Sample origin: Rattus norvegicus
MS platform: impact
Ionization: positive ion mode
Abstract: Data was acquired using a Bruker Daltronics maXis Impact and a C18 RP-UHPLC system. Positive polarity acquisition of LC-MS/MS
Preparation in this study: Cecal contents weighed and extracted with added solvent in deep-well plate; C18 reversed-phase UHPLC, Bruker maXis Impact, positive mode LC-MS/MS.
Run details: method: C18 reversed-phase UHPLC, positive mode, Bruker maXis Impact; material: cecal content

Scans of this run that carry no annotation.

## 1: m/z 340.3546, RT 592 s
mz_array: [340.355, 88.075, 184.887]
intensity_array: [100, 17, 2]

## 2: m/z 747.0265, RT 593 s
mz_array: [184.072, 175.132, 577.513, 117.089, 389.252, 578.520, 133.085, 99.080, 157.104, 157.121, 185.074, 505.335, 563.375, 233.169, 448.284, 177.114, 519.261, 447.289, 512.333, 679.455, 331.209, 737.492]
intensity_array: [100, 11, 9, 8, 7, 6, 5, 5, 5, 4, 4, 4, 4, 4, 4, 4, 3, 3, 3, 3, 3, 3]

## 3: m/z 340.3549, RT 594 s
mz_array: [340.355, 88.075]
intensity_array: [100, 18]

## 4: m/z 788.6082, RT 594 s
mz_array: [184.072, 605.545, 606.550, 788.609, 185.075, 603.530, 607.546, 604.537]
intensity_array: [100, 31, 11, 9, 6, 5, 2, 2]

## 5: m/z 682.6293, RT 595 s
mz_array: [311.293, 682.627, 297.278, 283.261, 312.297, 298.280, 679.450, 680.457, 87.044, 117.091, 175.130, 99.080, 355.069, 284.268, 679.099, 359.034, 297.207, 680.616, 309.277, 433.245]
intensity_array: [100, 72, 67, 48, 25, 17, 13, 9, 8, 7, 7, 7, 6, 6, 5, 5, 5, 4, 4, 4]

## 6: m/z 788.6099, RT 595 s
mz_array: [184.072, 605.545, 606.550, 788.610, 185.075, 603.529, 786.530, 787.037, 604.533, 607.555, 341.303]
intensity_array: [100, 30, 10, 9, 6, 4, 3, 3, 2, 2, 2]

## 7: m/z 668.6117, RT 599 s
mz_array: [283.261, 311.293, 668.611, 312.297, 284.264, 313.303, 285.269]
intensity_array: [100, 91, 47, 23, 17, 3, 3]

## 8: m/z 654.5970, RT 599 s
mz_array: [311.292, 654.597, 283.261, 398.361, 370.330, 312.295, 284.264, 371.333, 399.362, 103.038, 313.295, 117.091, 651.377, 361.183, 388.335, 81.032, 447.287, 505.285, 621.401, 398.288, 439.259, 283.211, 311.238, 87.041, 651.065, 447.254]
intensity_array: [100, 90, 89, 40, 32, 18, 16, 12, 11, 5, 4, 4, 3, 3, 3, 3, 3, 3, 2, 2, 2, 2, 2, 2, 2, 2]

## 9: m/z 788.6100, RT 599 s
mz_array: [184.072, 605.543, 787.036, 786.533, 606.549, 788.609, 603.528, 185.076, 604.534, 352.281, 339.289]
intensity_array: [100, 30, 20, 19, 10, 10, 5, 4, 4, 2, 2]

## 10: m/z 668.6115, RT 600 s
mz_array: [283.261, 311.292, 668.612, 312.295, 284.263, 313.300]
intensity_array: [100, 98, 45, 22, 16, 3]

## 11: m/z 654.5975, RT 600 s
mz_array: [283.261, 654.597, 311.292, 370.329, 398.360, 312.295, 284.264, 371.332, 399.364, 117.091, 132.099, 313.307, 103.037, 175.133, 505.295, 285.272, 416.373, 477.272, 438.269, 651.397, 157.121, 391.232, 563.322, 424.238, 536.309]
intensity_array: [100, 93, 84, 45, 42, 24, 15, 11, 11, 6, 5, 5, 5, 4, 3, 3, 3, 3, 3, 3, 3, 3, 3, 2, 2]

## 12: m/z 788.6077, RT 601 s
mz_array: [184.072, 786.534, 787.036, 605.545, 606.547, 788.607, 185.075, 603.533, 267.267, 604.528]
intensity_array: [100, 33, 31, 27, 11, 11, 6, 4, 2, 2]

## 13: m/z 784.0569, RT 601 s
mz_array: [184.071, 781.176, 780.844, 781.511, 603.532, 233.174, 447.289, 389.246, 117.088, 563.368, 175.131, 157.103, 737.497, 621.410, 505.332, 679.456, 157.121, 115.073, 781.838, 186.123, 244.169, 780.488, 448.294, 185.075, 622.405, 215.139, 99.081, 680.460]
intensity_array: [100, 13, 10, 8, 8, 8, 7, 6, 6, 5, 4, 4, 4, 4, 4, 4, 3, 3, 3, 3, 3, 2, 2, 2, 2, 2, 2, 2]

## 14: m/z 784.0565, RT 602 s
mz_array: [184.072, 781.177, 780.839, 117.089, 563.373, 389.248, 447.287, 781.512, 505.330, 679.452, 175.131, 621.408, 157.102, 603.525, 781.851, 233.174, 99.079, 737.500, 185.075, 157.120, 680.454, 115.072, 186.122, 331.207, 622.429, 87.043]
intensity_array: [100, 12, 11, 9, 7, 7, 6, 6, 6, 6, 6, 5, 5, 5, 5, 4, 4, 3, 3, 3, 3, 3, 3, 3, 2, 2]

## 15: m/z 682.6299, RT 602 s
mz_array: [311.291, 682.627, 297.278, 283.260, 298.282, 312.294, 679.455, 117.089, 680.423, 175.130, 115.073, 166.089, 233.177, 563.364, 284.265, 87.043, 680.612, 491.303, 144.075, 190.895, 309.273]
intensity_array: [100, 64, 59, 34, 19, 19, 12, 10, 10, 9, 7, 6, 6, 5, 5, 4, 4, 4, 4, 4, 4]

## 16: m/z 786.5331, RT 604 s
mz_array: [184.072, 786.533, 605.543, 606.548, 563.372, 185.075, 175.131, 603.532, 389.248, 117.090, 505.327, 186.122, 621.412, 679.453, 447.288, 604.531]
intensity_array: [100, 47, 21, 7, 5, 5, 5, 5, 4, 4, 4, 3, 3, 3, 3, 3]

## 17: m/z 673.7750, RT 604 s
mz_array: [673.774, 670.625, 312.298, 283.261, 284.262, 311.290, 285.262, 117.089, 389.242, 99.080, 447.288, 671.631, 370.324, 313.189, 505.316, 621.408, 87.042, 133.083, 585.527, 313.300, 233.172, 433.271, 89.059, 115.076, 313.162, 511.312, 108.083, 425.266]
intensity_array: [100, 28, 28, 27, 22, 21, 15, 12, 11, 10, 8, 7, 7, 6, 6, 6, 6, 6, 6, 5, 5, 5, 5, 5, 5, 5, 5, 5]

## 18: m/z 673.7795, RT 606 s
mz_array: [673.776, 283.260, 670.613, 284.264, 312.298, 311.290, 447.278, 285.268, 175.132, 313.297, 117.089, 505.319, 671.616, 389.242, 115.075, 389.736, 563.373, 233.170, 177.111, 506.335, 621.416, 581.335, 491.313, 649.416, 453.274, 475.273, 375.210, 665.400]
intensity_array: [100, 23, 21, 20, 19, 19, 12, 11, 11, 10, 10, 9, 8, 7, 7, 6, 6, 6, 6, 6, 5, 5, 5, 5, 5, 5, 5, 5]

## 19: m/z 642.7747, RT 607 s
mz_array: [117.090, 639.754, 157.120, 639.667, 377.209, 175.131, 133.086, 491.301, 233.177, 283.259, 505.314, 639.433, 380.235, 460.804, 410.255, 431.254, 333.184, 186.125]
intensity_array: [100, 64, 46, 42, 41, 40, 35, 33, 32, 31, 31, 31, 30, 29, 28, 28, 27, 24]

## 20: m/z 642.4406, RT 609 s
mz_array: [133.084, 115.073, 87.043, 99.079, 640.398, 609.384, 447.295, 175.131, 157.120, 639.412, 117.089, 493.291, 177.111, 283.257, 374.227, 579.365, 563.331, 461.279, 475.814, 186.125, 89.058, 165.099, 435.250, 375.221, 621.404, 380.247, 577.877, 108.084, 371.239, 640.189, 460.299, 621.368]
intensity_array: [100, 76, 73, 65, 63, 62, 61, 59, 58, 58, 57, 55, 53, 49, 45, 45, 45, 41, 38, 38, 37, 36, 36, 35, 34, 33, 33, 33, 33, 33, 31, 31]

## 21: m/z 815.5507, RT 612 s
mz_array: [815.551, 184.072, 207.997, 117.089, 563.369, 505.329, 389.248, 679.446, 175.132, 621.407, 447.286, 627.526, 186.121, 233.176, 157.104, 795.539, 244.164, 99.079, 737.495, 331.205, 628.521, 185.076, 812.536, 629.536, 115.075, 605.541, 87.043, 215.144, 631.561, 371.236, 630.540, 208.996, 291.212, 813.537, 796.533, 448.289]
intensity_array: [100, 55, 20, 12, 11, 11, 10, 10, 8, 7, 7, 6, 6, 5, 5, 5, 5, 5, 4, 4, 4, 4, 4, 4, 4, 3, 3, 3, 3, 3, 3, 3, 3, 3, 2, 2]

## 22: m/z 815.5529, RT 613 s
mz_array: [815.553, 184.072, 117.089, 207.997, 621.410, 447.291, 563.368, 505.331, 389.244, 175.131, 679.456, 186.124, 233.173, 629.550, 627.526, 737.489, 564.370, 680.462, 157.122, 795.535, 87.041, 157.102, 622.420, 331.209, 738.503, 448.290, 215.144, 813.536, 390.247, 631.554, 313.194, 99.079, 812.531, 115.072, 244.170, 605.547]
intensity_array: [100, 37, 12, 11, 10, 9, 8, 8, 8, 7, 7, 5, 5, 5, 4, 4, 4, 4, 4, 4, 4, 4, 3, 3, 3, 3, 3, 3, 2, 2, 2, 2, 2, 2, 2, 2]

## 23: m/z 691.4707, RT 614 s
mz_array: [311.292, 309.278, 117.090, 190.901, 395.248, 133.084, 419.259, 653.407, 233.175, 521.323, 637.406, 115.076, 688.439, 432.263, 447.285, 688.138, 482.307, 689.418, 519.330, 89.058, 417.258, 681.451, 175.131, 607.395, 593.390, 579.356]
intensity_array: [100, 54, 51, 42, 31, 31, 27, 25, 24, 23, 23, 20, 20, 19, 18, 18, 18, 18, 18, 18, 17, 17, 17, 17, 16, 16]

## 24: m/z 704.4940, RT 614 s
mz_array: [355.066, 702.792, 299.060, 702.454, 356.067, 223.061, 702.128, 117.091, 115.073, 359.021, 175.132, 429.081, 679.452, 447.267, 87.044, 621.411, 157.122, 297.081, 133.082, 99.080, 285.006, 144.077, 108.084, 452.271, 505.301, 371.099, 380.233, 563.371, 391.224, 395.238, 300.052, 389.237, 81.030, 665.423, 667.420, 361.215]
intensity_array: [100, 78, 78, 65, 54, 49, 45, 41, 37, 37, 36, 34, 32, 29, 28, 27, 27, 26, 25, 22, 22, 20, 19, 19, 18, 18, 17, 17, 17, 17, 17, 16, 16, 16, 15, 15]

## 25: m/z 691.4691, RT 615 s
mz_array: [311.290, 309.276, 133.086, 117.090, 688.444, 447.282, 359.218, 233.173, 175.131, 405.247, 562.363, 563.374, 689.429, 333.185, 87.042, 688.107, 417.258, 377.208, 607.401, 361.216, 151.097, 177.112, 433.268, 681.425, 593.378, 633.428, 463.282, 505.319, 157.118, 461.782, 490.307, 521.319, 99.080, 190.900, 215.143, 239.153]
intensity_array: [100, 81, 69, 64, 43, 37, 34, 34, 31, 31, 31, 31, 31, 30, 30, 30, 29, 28, 28, 25, 24, 24, 24, 24, 24, 23, 23, 23, 22, 22, 22, 21, 21, 21, 21, 21]

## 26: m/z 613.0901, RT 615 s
mz_array: [505.330, 417.259, 117.090, 611.393, 447.283, 563.370, 283.262, 133.084, 175.132, 504.315, 503.324, 579.362, 463.273, 157.102, 409.260, 388.234]
intensity_array: [100, 87, 80, 73, 70, 69, 59, 57, 46, 46, 42, 41, 39, 38, 38, 35]

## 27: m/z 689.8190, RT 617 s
mz_array: [687.441, 687.774, 175.130, 117.090, 688.117, 447.276, 99.080, 505.319, 89.058, 87.042, 309.275, 311.290, 375.235, 389.242, 313.203, 418.256, 592.373, 157.122, 133.082, 305.155, 563.376, 233.174, 351.221, 581.347, 653.423, 177.109, 407.220, 639.383, 490.312, 417.245]
intensity_array: [100, 71, 56, 52, 45, 36, 30, 29, 25, 25, 22, 22, 22, 21, 20, 20, 20, 19, 19, 19, 19, 18, 18, 18, 18, 17, 17, 17, 16, 16]

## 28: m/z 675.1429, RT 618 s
mz_array: [117.090, 175.133, 233.174, 115.073, 673.112, 673.447, 439.271, 483.304, 133.085, 419.257, 672.771, 537.318, 609.381, 477.303, 87.042, 89.059, 489.299, 447.288, 150.093, 461.293, 99.076, 454.284, 403.247, 410.250, 651.414, 180.100, 375.227, 565.345, 381.231, 535.335, 621.409, 311.293]
intensity_array: [100, 74, 63, 53, 52, 51, 45, 42, 41, 41, 39, 39, 36, 34, 33, 33, 31, 30, 29, 29, 29, 29, 28, 28, 27, 27, 27, 27, 26, 26, 26, 26]

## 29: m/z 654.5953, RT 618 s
mz_array: [283.260, 311.292, 654.597, 398.358, 370.326, 312.295, 284.263, 399.362, 117.090, 371.329, 405.240, 419.253, 495.305, 87.045, 409.757, 233.172, 388.338]
intensity_array: [100, 83, 76, 32, 31, 25, 15, 8, 8, 7, 5, 4, 3, 3, 3, 3, 3]

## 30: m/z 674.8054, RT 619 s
mz_array: [117.089, 673.098, 175.133, 672.775, 505.329, 389.250, 157.120, 99.078, 87.044, 177.109, 233.172, 665.430, 477.299, 621.409, 89.058, 563.367, 551.341, 375.233, 593.368, 115.074, 108.085, 595.364, 607.400, 447.288, 454.275, 535.334, 512.323, 410.256, 363.194, 159.137, 433.279, 487.325]
intensity_array: [100, 98, 93, 91, 79, 75, 72, 64, 62, 62, 58, 53, 51, 49, 48, 48, 47, 47, 46, 44, 40, 39, 39, 36, 36, 36, 35, 34, 34, 33, 33, 32]

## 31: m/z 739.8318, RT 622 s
mz_array: [737.492, 736.471, 117.091, 736.806, 737.150, 87.042, 175.131, 115.073, 299.061, 133.085, 233.169, 623.381, 359.029, 447.286, 417.261, 99.078, 736.156, 593.374, 461.264, 541.347, 679.456, 177.113, 476.293, 535.324, 695.446, 147.102, 637.387]
intensity_array: [100, 69, 65, 50, 45, 44, 43, 40, 33, 27, 27, 25, 23, 22, 21, 21, 21, 20, 20, 20, 19, 18, 17, 17, 17, 16, 16]

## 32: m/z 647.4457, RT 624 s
mz_array: [117.090, 175.132, 447.286, 233.174, 449.268, 99.082, 389.245, 439.273, 505.325, 563.375, 133.082, 607.398, 565.349, 637.411, 621.411, 177.110, 157.107, 433.268, 391.227, 526.335, 347.200, 409.262, 507.319, 115.075, 87.043, 331.193, 623.395, 81.030, 491.311, 417.263, 463.286, 644.770, 235.152, 313.195]
intensity_array: [100, 65, 52, 45, 41, 41, 39, 39, 38, 37, 35, 35, 33, 33, 33, 32, 31, 30, 29, 26, 26, 26, 26, 25, 25, 24, 23, 23, 23, 22, 22, 22, 22, 22]

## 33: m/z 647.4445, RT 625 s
mz_array: [175.132, 563.370, 447.287, 117.091, 391.222, 115.074, 438.287, 505.327, 526.335, 389.246, 449.265, 99.080, 380.246, 410.254, 467.299, 157.121, 621.409, 491.319, 506.334, 439.273, 233.171, 565.351, 81.029, 497.315, 351.726, 429.282, 186.123, 333.185, 622.417, 389.207, 507.303, 623.406]
intensity_array: [100, 84, 80, 74, 63, 59, 55, 49, 49, 47, 46, 45, 44, 42, 42, 41, 38, 36, 36, 35, 33, 31, 31, 31, 30, 30, 30, 29, 27, 26, 26, 26]

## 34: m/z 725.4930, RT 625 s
mz_array: [175.133, 722.143, 117.090, 722.466, 725.497, 133.085, 87.042, 722.807, 723.477, 144.078, 447.283, 389.244, 498.315, 625.368, 233.174, 291.212, 410.236, 621.401, 695.442, 721.804, 593.378, 477.297, 99.080, 157.109, 431.274, 475.297, 433.277, 197.112, 417.269, 685.417, 391.224, 566.355, 411.238, 477.260, 328.204, 592.878]
intensity_array: [100, 100, 90, 89, 81, 79, 57, 48, 48, 45, 42, 39, 39, 38, 36, 36, 35, 34, 33, 33, 32, 30, 30, 30, 30, 29, 28, 28, 27, 27, 27, 27, 26, 26, 25, 24]

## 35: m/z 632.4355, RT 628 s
mz_array: [389.244, 117.090, 175.130, 505.325, 563.372, 463.282, 447.291, 405.238, 629.417, 388.241, 186.122, 99.079, 157.121, 579.358, 409.263, 621.410, 387.227, 521.326, 419.255, 475.298, 233.176, 87.043, 133.083, 157.103, 347.199, 356.070, 371.234, 446.284, 355.068, 446.778, 191.126]
intensity_array: [100, 89, 80, 79, 77, 73, 71, 64, 59, 55, 54, 51, 51, 47, 45, 44, 42, 40, 38, 37, 35, 34, 34, 33, 33, 32, 31, 31, 31, 29, 29]

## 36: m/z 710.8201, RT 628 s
mz_array: [117.090, 175.131, 707.796, 157.120, 389.245, 707.461, 115.073, 133.088, 233.173, 177.112, 581.354, 99.080, 679.450, 708.122, 707.119, 359.216, 381.233, 621.398, 405.241, 563.367, 507.303, 446.293, 593.386, 623.388, 461.264, 187.111, 144.078, 483.294, 535.335, 87.042, 361.219, 491.312, 490.817, 607.401, 680.460, 460.296]
intensity_array: [100, 75, 64, 53, 45, 43, 39, 37, 36, 34, 34, 32, 29, 28, 26, 25, 25, 25, 24, 22, 22, 22, 22, 21, 21, 20, 20, 20, 20, 20, 19, 19, 18, 18, 18, 18]

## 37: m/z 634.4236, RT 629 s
mz_array: [634.421, 447.289, 389.249, 505.329, 117.090, 621.411, 175.133, 475.309, 446.284, 417.259, 405.241, 463.284, 504.319, 631.412, 521.322, 563.376, 115.074, 99.077, 371.243, 191.128, 157.121, 467.300, 289.161, 409.778, 313.197, 157.106, 445.276, 632.152, 186.131, 359.723, 549.350, 350.211, 475.805, 331.203]
intensity_array: [100, 9, 8, 8, 6, 6, 6, 6, 5, 5, 5, 5, 5, 4, 4, 4, 4, 4, 3, 3, 3, 3, 3, 3, 3, 3, 3, 3, 3, 3, 3, 3, 3, 3]

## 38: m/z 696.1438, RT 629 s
mz_array: [311.293, 117.090, 175.130, 693.130, 694.624, 579.360, 312.297, 309.279, 233.171, 347.201, 87.042, 115.075, 693.463, 477.302, 99.078, 190.899, 133.087, 157.122, 490.304, 507.304, 177.111, 388.234, 475.307, 267.183, 361.220, 449.264, 389.242, 419.254, 563.376, 405.240, 505.331, 453.300, 541.334, 681.435]
intensity_array: [100, 36, 25, 23, 19, 18, 17, 17, 16, 16, 15, 14, 14, 14, 13, 13, 12, 12, 11, 11, 11, 10, 10, 10, 10, 9, 9, 9, 9, 9, 9, 8, 8, 8]

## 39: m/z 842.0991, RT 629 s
mz_array: [175.132, 117.089, 505.330, 447.287, 621.414, 233.172, 563.372, 157.101, 737.497, 679.449, 157.121, 99.079, 186.124, 389.252, 795.535, 448.295, 680.458, 215.143, 790.187, 244.162, 371.229, 564.373, 331.219, 622.415, 118.092, 619.398, 87.041, 790.853, 506.329, 655.547, 738.507, 487.317, 115.075, 545.364, 790.514, 108.086]
intensity_array: [100, 100, 93, 90, 73, 71, 71, 70, 69, 61, 54, 51, 50, 45, 37, 36, 34, 33, 30, 30, 29, 25, 25, 24, 23, 23, 23, 23, 22, 22, 22, 21, 21, 20, 20, 18]

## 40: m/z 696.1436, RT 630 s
mz_array: [311.294, 312.294, 175.131, 693.124, 117.089, 309.277, 99.078, 190.901, 621.408, 433.278, 87.043, 233.175, 652.422, 692.780, 563.376, 151.083, 549.348, 694.624, 463.283, 133.084, 396.240, 665.426, 439.271, 447.285, 679.451, 417.265, 637.423, 521.319, 681.439, 692.451, 347.198, 482.312, 504.328]
intensity_array: [100, 41, 38, 33, 29, 29, 25, 23, 20, 20, 19, 18, 18, 18, 17, 17, 17, 16, 15, 15, 14, 14, 14, 14, 14, 14, 14, 13, 13, 13, 12, 12, 12]
